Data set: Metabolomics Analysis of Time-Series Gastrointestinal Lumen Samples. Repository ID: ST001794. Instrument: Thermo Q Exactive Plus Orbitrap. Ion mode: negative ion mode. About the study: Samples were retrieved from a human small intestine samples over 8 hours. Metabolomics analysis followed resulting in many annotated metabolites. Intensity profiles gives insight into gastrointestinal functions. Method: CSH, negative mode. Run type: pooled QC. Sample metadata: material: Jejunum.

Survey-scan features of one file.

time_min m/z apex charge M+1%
7.27 845.6904 1.1e5 - -
7.30 212.0960 2.5e5 - -
7.30 198.0581 2.4e5 - -
7.30 292.8905 1.9e5 - -
7.31 404.8959 1.2e5 - -
7.32 667.5506 5.5e5 1 46
7.32 643.5058 3.4e5 1 34
7.32 627.5583 3.1e5 - -
7.32 135.0343 2.5e5 - -
7.32 651.6031 2.0e5 - -
7.32 213.1343 1.5e5 - -
7.32 654.5772 1.4e5 - -
7.32 629.5578 1.3e5 - -
7.32 486.8988 1.4e5 - -
7.33 409.2437 1.1e5 - -
7.34 139.0054 3.3e5 - -
7.35 448.9956 1.2e5 - -
7.35 135.0343 2.1e5 - -
7.35 137.0260 1.6e5 - -
7.37 155.9454 1.7e5 - -
7.37 500.9148 1.1e5 - -
7.37 703.5502 1.5e5 - -
7.38 288.9078 1.6e5 - -
7.39 146.9644 1.3e5 - -
7.40 344.1345 1.5e5 - -
7.40 292.9451 1.2e5 - -
7.40 445.3524 1.1e5 - -
7.41 212.9265 2.8e5 - -
7.41 869.5570 1.8e5 1 61
7.41 666.6027 1.2e5 - -
7.41 334.1057 1.1e5 - -
7.42 214.0649 1.6e5 - -
7.42 642.5581 2.2e5 - -
7.42 716.5948 2.0e5 1 55
7.42 414.8862 1.7e5 - -
7.43 135.0343 2.3e5 - -
7.44 305.0586 1.3e5 - -
7.44 139.0054 3.1e5 - -
7.45 445.2201 2.3e5 1 25
7.45 211.2255 2.2e5 - -
7.45 276.9421 1.3e5 - -
7.46 116.9709 2.1e5 - -
7.46 220.0191 1.3e5 - -
7.46 156.9796 1.2e5 - -
7.46 297.9966 1.2e5 - -
7.46 578.4155 1.1e5 - -
7.46 212.0202 1.0e6 - -
7.46 451.4507 4.5e5 1 31
7.48 135.0344 2.2e5 - -
7.49 447.2173 1.3e5 - -
7.49 232.9781 1.8e5 - -
7.49 114.9347 1.1e5 - -
7.50 137.0259 1.6e5 - -
7.50 212.1333 1.0e6 - -
7.50 508.9349 1.1e5 - -
7.51 212.0960 2.3e5 - -
7.52 886.6970 4.3e5 1 48
7.52 139.0054 3.6e5 - -
7.53 862.6530 4.2e5 1 66
7.53 826.6761 3.3e5 1 67
7.53 483.3263 1.8e5 - -
7.53 156.9959 1.2e5 - -
7.53 137.0260 1.6e5 - -
7.53 196.0238 1.5e5 - -
7.55 212.0515 2.7e5 - -
7.57 632.5097 1.3e5 - -
7.57 641.5355 1.1e5 - -
7.58 212.0205 8.7e5 - -
7.58 557.4924 1.4e5 - -
7.59 655.5504 6.9e5 1 42
7.59 631.5063 3.4e5 - -
7.59 633.5037 1.3e5 - -
7.59 370.8674 1.3e5 - -
7.60 383.1738 1.1e5 - -
7.61 286.1107 1.2e5 - -
7.63 116.9708 2.2e5 - -
7.64 657.5219 9.9e5 1 41
7.64 667.5508 3.0e5 - -
7.64 298.1290 2.0e5 - -
7.64 137.0259 1.9e5 - -
7.64 262.9264 1.1e5 - -
7.64 439.2823 1.6e5 - -
7.64 705.5513 1.5e5 - -
7.65 140.9848 1.6e5 - -
7.65 276.9419 1.4e5 - -
7.66 707.5817 3.5e5 1 46
7.66 683.5366 2.8e5 1 39
7.66 507.3742 1.7e5 - -
7.66 148.1116 1.7e5 - -
7.66 668.5530 1.6e5 - -
7.66 217.0379 1.5e5 - -
7.66 508.3472 1.3e5 - -
7.66 118.9680 1.1e5 - -
7.67 212.0584 6.8e5 1 12
7.67 316.1031 1.5e5 - -
7.67 141.0454 1.4e5 - -
7.67 382.9140 1.3e5 - -
7.67 482.3316 1.3e5 - -
7.68 135.0343 2.6e5 - -
7.68 211.2238 1.8e5 - -
7.68 394.2615 1.6e5 - -
7.69 156.9958 1.2e5 - -
7.71 212.9263 2.4e5 - -
7.71 116.9269 1.2e5 - -
7.71 682.5911 4.5e5 1 69
7.71 657.5773 3.1e5 - -
7.71 658.5715 2.6e5 - -
7.71 706.6342 2.4e5 1 48
7.71 212.0992 1.7e5 - -
7.71 709.6083 1.4e5 - -
7.71 398.9853 1.3e5 - -
7.71 445.3525 1.1e5 - -
7.71 620.4626 1.0e5 - -
7.72 718.6109 1.9e5 - -
7.72 284.2667 1.9e5 - -
7.73 213.0145 1.2e5 - -
7.74 656.5743 6.1e5 - -
7.74 577.4129 2.4e5 1 58
7.74 370.2426 1.5e5 - -
7.74 213.0217 1.3e5 - -
7.74 215.0813 1.1e5 - -
7.75 212.1275 1.1e6 - -
7.75 680.6179 3.7e5 1 46
7.76 141.0464 1.6e5 - -
7.76 141.0216 1.4e5 - -
7.76 199.1693 1.3e5 - -
7.76 156.9959 1.1e5 - -
7.76 708.6004 1.1e5 - -
7.77 139.0054 4.0e5 - -
7.77 137.0260 1.9e5 - -
7.77 448.9954 1.2e5 - -
7.77 135.0343 2.1e5 - -
7.77 549.5604 1.3e5 - -
7.78 707.5964 1.9e5 - -
7.79 269.0878 1.2e5 - -
7.79 508.9350 1.1e5 - -
7.79 212.1329 1.0e6 1 16
7.79 212.0517 2.0e5 - -
7.80 143.1062 3.2e5 - -
7.83 426.9322 1.9e5 - -
7.83 140.9836 1.4e5 - -
7.84 212.0550 3.4e5 - -
7.84 141.0088 1.5e5 - -
7.85 298.1290 1.5e5 - -
7.85 334.1057 1.0e5 - -
7.86 212.9267 2.6e5 - -
7.86 156.9422 1.6e5 - -
7.86 414.8860 1.4e5 - -
7.86 213.0209 1.5e5 - -
7.87 157.0855 1.4e5 - -
7.87 118.9679 1.1e5 - -
7.87 478.9325 1.0e5 - -
7.88 310.9012 1.6e5 - -
7.88 212.1025 1.5e5 - -
7.88 142.0187 8.4e5 - -
7.88 135.0343 2.5e5 - -
7.88 213.1319 1.3e5 - -
7.89 214.0649 1.6e5 - -
7.89 211.2247 2.3e5 - -
7.89 212.0516 2.1e5 - -
7.89 171.1377 1.7e5 - -
7.91 227.2007 1.4e5 - -
7.91 141.0191 2.2e5 - -
7.92 500.9141 1.2e5 - -
7.92 121.0279 1.2e5 - -
7.92 138.0181 1.1e5 - -
7.92 212.0136 8.9e5 - -
7.92 212.0926 4.1e5 - -
7.92 135.0343 2.4e5 - -
7.92 269.0875 1.2e5 - -
7.93 215.0087 1.3e5 - -
7.94 316.9224 1.1e5 - -
7.95 118.0282 2.1e5 - -
7.95 137.0259 2.2e5 - -
7.96 135.0343 2.2e5 - -
7.97 140.9840 1.9e5 - -
7.98 240.9445 1.5e5 - -
7.98 171.1376 1.9e5 - -
7.98 214.0645 1.5e5 - -
7.99 138.0181 1.1e5 - -
8.00 873.6363 2.9e5 1 65
8.00 897.6801 1.5e5 1 86
8.02 137.0259 1.4e5 - -
8.03 383.1736 1.3e5 - -
8.03 212.0517 2.1e5 - -
8.05 670.5898 3.3e5 1 50
8.05 137.0259 2.1e5 - -
8.06 694.6340 2.0e5 1 62
8.06 447.2168 1.3e5 - -
8.07 482.3316 1.5e5 - -
8.08 212.9261 2.4e5 - -
8.08 211.2265 2.2e5 - -
8.08 140.9851 1.9e5 - -
8.08 194.9874 1.2e5 - -
8.08 409.2435 1.7e5 - -
8.08 213.0210 1.5e5 - -
8.08 795.5938 1.3e5 - -
8.10 146.9644 1.2e5 - -
8.10 135.0343 2.0e5 - -
8.12 234.9198 2.2e5 - -
8.12 213.1351 1.5e5 - -
8.12 914.7279 2.1e5 - -
8.12 508.9348 1.4e5 - -
8.12 890.6853 1.3e5 1 42
8.12 256.0819 1.2e5 - -
8.13 291.0428 1.5e5 - -
8.13 854.7060 1.3e5 - -
8.13 705.5511 1.2e5 - -
8.14 139.0055 3.8e5 - -
8.14 500.9154 1.1e5 - -
8.15 142.0187 9.0e5 - -
8.18 239.0948 1.3e5 - -
8.18 215.0811 1.3e5 - -
8.19 492.3608 2.1e5 - -
8.20 434.3371 1.8e5 - -
8.20 226.0897 1.5e5 - -
8.20 156.9419 1.3e5 - -
8.21 370.2429 1.2e5 - -
8.21 683.5815 9.8e5 1 59
8.21 659.5373 3.8e5 1 53
8.21 135.0344 2.2e5 - -
8.21 344.1347 1.8e5 - -
8.21 669.5671 1.5e5 - -
8.21 420.3221 1.2e5 - -
8.21 256.9562 1.2e5 - -
8.21 118.9680 1.1e5 - -
8.23 143.0196 2.1e5 - -
8.23 137.0259 2.0e5 - -
8.24 142.0187 9.3e5 - -
8.25 220.0190 1.3e5 - -
8.25 215.0814 1.3e5 - -
8.26 212.9269 2.5e5 - -
8.26 211.2267 2.3e5 - -
8.26 141.0456 1.9e5 - -
8.26 176.9823 1.7e5 - -
8.26 212.0993 1.4e5 - -
8.26 445.3524 1.2e5 - -
8.26 685.5534 1.1e5 - -
8.26 418.9117 1.6e5 - -
8.26 232.9783 1.6e5 - -
8.26 398.9856 1.1e5 - -
8.26 297.1521 1.1e5 - -
8.26 500.9148 1.1e5 - -
8.27 212.0551 4.3e5 - -
8.27 709.5973 2.2e5 1 61
8.27 141.0090 1.7e5 - -
8.27 334.1058 1.4e5 - -
8.29 135.0343 2.0e5 - -
8.29 305.0585 1.8e5 - -
8.29 114.9346 1.2e5 - -
8.29 212.0484 1.8e5 - -
8.30 248.9962 1.2e5 - -
8.31 211.2268 1.9e5 - -
8.31 140.9857 1.7e5 - -
8.31 218.9624 1.3e5 - -
8.31 465.3246 1.3e5 - -
8.32 212.9262 2.3e5 - -
8.32 316.1032 1.7e5 - -
8.32 136.9896 1.2e5 - -
8.34 447.2169 1.3e5 - -
8.34 708.6497 2.5e5 - -
8.36 212.0515 2.2e5 - -
8.36 220.9948 2.0e5 - -
8.36 274.9707 1.1e5 - -
8.37 684.6055 4.9e5 1 45
8.37 709.6537 1.5e5 - -
8.37 129.0905 1.1e5 - -
8.37 374.8934 1.5e5 - -
8.39 135.0344 2.3e5 - -
8.39 482.9845 1.2e5 - -
8.39 286.1108 1.2e5 - -
8.39 297.1520 1.1e5 - -
8.41 141.0454 1.9e5 - -
8.41 141.0089 1.7e5 - -
8.41 269.2479 1.4e5 - -
8.41 146.0232 1.2e5 - -
8.42 279.2320 1.5e5 - -
8.42 212.1027 1.3e5 - -
8.43 142.0187 1.0e6 - -
8.43 445.3530 1.1e5 - -
8.44 211.2262 2.1e5 - -
8.44 213.1355 1.7e5 - -
8.44 873.6812 1.7e5 1 77
8.44 141.0218 1.6e5 - -
8.45 849.6364 1.6e5 - -
8.45 450.3138 1.2e5 - -
8.46 212.0200 1.1e6 1 12
8.46 212.1336 9.4e5 - -
8.46 507.3736 2.3e5 - -
8.46 213.0147 1.2e5 - -
8.47 899.6975 2.9e5 1 61
8.47 470.2667 1.1e5 - -
8.49 139.0055 4.6e5 - -
8.49 875.6521 2.8e5 1 80
8.49 156.9796 1.4e5 - -
8.49 292.9451 1.2e5 - -
8.50 115.9191 1.6e5 - -
8.51 137.0259 2.4e5 - -
8.51 140.9998 8.1e5 - -
8.52 212.9265 2.3e5 - -
8.52 211.2262 2.1e5 - -
8.52 269.0875 1.2e5 - -
8.54 705.5512 1.2e5 - -
8.54 212.1061 1.1e5 - -
8.54 256.0820 1.1e5 - -
8.56 297.9967 1.3e5 - -
8.56 141.0219 1.6e5 - -
8.56 408.9808 1.1e5 - -
8.57 141.0089 1.6e5 - -
8.57 426.9809 1.2e5 - -
8.59 137.0259 2.4e5 - -
8.59 176.9481 1.7e5 - -
8.59 482.3321 1.6e5 - -
8.60 212.0960 2.0e5 - -
8.61 212.0518 1.9e5 - -
8.61 379.2673 1.1e5 - -
8.61 292.9451 1.1e5 - -
8.62 140.9847 2.4e5 - -
8.63 374.8934 1.6e5 - -
8.63 287.9934 1.5e5 - -
8.65 212.0206 1.0e6 - -
8.65 141.0475 1.9e5 - -
8.65 212.1010 1.8e5 - -
8.66 291.0430 1.8e5 - -
8.66 486.8989 1.5e5 - -
8.66 300.9112 1.3e5 - -
8.66 256.9562 1.2e5 - -
8.66 705.5512 1.1e5 - -
8.68 620.4621 1.9e5 - -
8.68 141.0089 1.6e5 - -
8.69 141.0454 2.1e5 - -
8.69 121.0279 1.3e5 - -
8.69 434.9797 1.1e5 - -
8.69 176.9823 2.1e5 - -
8.69 500.9151 1.1e5 - -
8.69 129.0905 1.0e5 - -
8.70 157.0855 1.6e5 - -
8.71 143.1062 3.6e5 - -
8.71 619.4602 3.2e5 - -
8.71 445.3528 1.3e5 - -
8.71 262.9264 1.3e5 - -
8.71 352.9766 1.3e5 - -
8.71 805.4198 1.2e5 - -
8.72 418.9118 1.8e5 - -
8.72 213.0141 1.4e5 - -
8.73 795.5927 1.3e5 - -
8.73 427.0171 1.3e5 - -
8.75 233.1537 1.4e5 - -
8.75 382.9143 1.3e5 - -
8.75 359.1522 1.3e5 - -
8.75 478.9323 1.1e5 - -
8.76 370.2421 1.2e5 - -
8.76 220.0190 1.3e5 - -
8.77 196.0239 1.3e5 - -
8.78 212.0962 2.5e5 - -
8.79 137.0260 2.4e5 - -
8.79 176.9824 2.3e5 - -
8.79 352.9279 1.3e5 - -
8.79 810.6472 1.1e5 - -
8.79 494.9194 1.1e5 - -
8.81 809.6442 1.8e5 - -
8.81 420.3216 1.2e5 - -
8.81 211.2265 1.7e5 - -
8.81 396.9705 1.2e5 - -
8.83 212.0478 1.9e5 - -
8.83 310.9012 1.6e5 - -
8.86 507.3743 1.6e5 - -
8.86 135.0344 2.2e5 - -
8.86 212.0482 1.8e5 - -
8.86 409.2433 1.4e5 - -
8.88 522.9993 1.1e5 - -
8.89 155.9455 1.9e5 - -
8.89 434.3369 1.7e5 - -
8.89 352.9280 1.2e5 - -
8.89 777.5907 1.6e5 - -
8.89 412.9169 1.5e5 - -
8.89 239.0948 1.4e5 - -
8.90 212.0202 1.1e6 - -
8.90 188.9703 1.5e5 - -
8.90 201.4358 1.4e5 - -
8.90 394.2616 1.4e5 - -
8.91 215.0809 1.2e5 - -
8.94 212.0584 6.9e5 - -
8.94 284.2668 2.1e5 - -
8.94 278.9380 1.3e5 - -
8.94 116.9270 1.3e5 - -
8.94 795.5937 1.2e5 - -
8.95 214.0646 1.5e5 - -
8.95 248.9961 1.2e5 - -
8.97 141.0089 1.8e5 - -
8.97 374.0129 1.3e5 - -
8.97 137.0260 2.5e5 - -
8.98 212.0516 2.1e5 - -
8.98 226.0895 1.5e5 - -
8.98 118.9679 1.3e5 - -
8.98 482.3318 1.3e5 - -
8.99 232.9782 2.0e5 - -
9.00 141.0219 2.3e5 - -
9.00 316.9769 1.3e5 - -
9.00 427.0171 1.2e5 - -
